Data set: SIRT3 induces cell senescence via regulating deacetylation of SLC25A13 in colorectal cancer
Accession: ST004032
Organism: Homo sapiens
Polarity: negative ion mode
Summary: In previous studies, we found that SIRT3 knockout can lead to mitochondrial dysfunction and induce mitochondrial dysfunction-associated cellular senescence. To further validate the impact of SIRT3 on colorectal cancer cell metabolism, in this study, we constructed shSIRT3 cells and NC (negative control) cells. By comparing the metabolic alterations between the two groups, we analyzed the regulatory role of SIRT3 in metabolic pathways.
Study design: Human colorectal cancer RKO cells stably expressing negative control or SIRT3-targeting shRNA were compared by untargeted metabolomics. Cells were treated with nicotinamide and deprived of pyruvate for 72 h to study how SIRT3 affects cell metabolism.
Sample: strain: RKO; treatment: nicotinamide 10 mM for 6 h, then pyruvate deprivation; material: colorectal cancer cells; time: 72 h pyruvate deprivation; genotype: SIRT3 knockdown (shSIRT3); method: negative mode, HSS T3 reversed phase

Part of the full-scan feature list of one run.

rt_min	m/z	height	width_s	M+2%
2.68	288.119	4.3e5	12	-
2.68	99.924	3.0e5	82	-
2.68	706.999	2.9e5	16	-
2.70	694.960	4.1e5	62	-
2.70	241.891	2.2e5	12	-
2.71	695.967	6.3e5	68	-
2.71	644.026	3.8e5	63	-
2.71	292.930	2.7e5	12	-
2.71	224.825	2.5e5	17	-
2.71	222.828	2.5e5	19	-
2.71	189.869	2.0e5	7	-
2.71	292.069	1.9e5	7	-
2.71	252.915	1.9e5	12	-
2.73	205.838	1.5e6	9	-
2.73	302.098	5.8e5	19	-
2.73	201.800	5.0e5	14	-
2.73	307.855	3.5e5	18	-
2.73	402.993	3.4e5	58	-
2.73	187.872	3.2e5	8	-
2.73	727.978	2.8e5	10	-
2.73	204.032	2.3e5	12	-
2.75	207.835	1.3e6	9	-
2.75	102.955	5.9e5	48	-
2.75	352.852	2.1e5	15	-
2.75	205.934	2.1e5	22	-
2.75	726.971	2.1e5	15	-
2.76	168.065	8.7e5	11	-
2.76	384.031	3.1e5	15	-
2.76	707.998	2.6e5	21	-
2.76	193.814	2.4e5	10	-
2.78	127.013	1.3e6	6	-
2.78	277.860	2.8e5	15	-
2.78	188.931	2.6e5	7	-
2.78	150.054	2.2e5	8	-
2.78	299.918	2.0e5	27	-
2.80	296.080	4.6e5	38	-
2.80	501.910	1.9e5	26	-
2.81	134.045	1.7e6	28	-
2.81	279.857	2.4e5	17	-
2.83	96.836	3.6e5	10	-
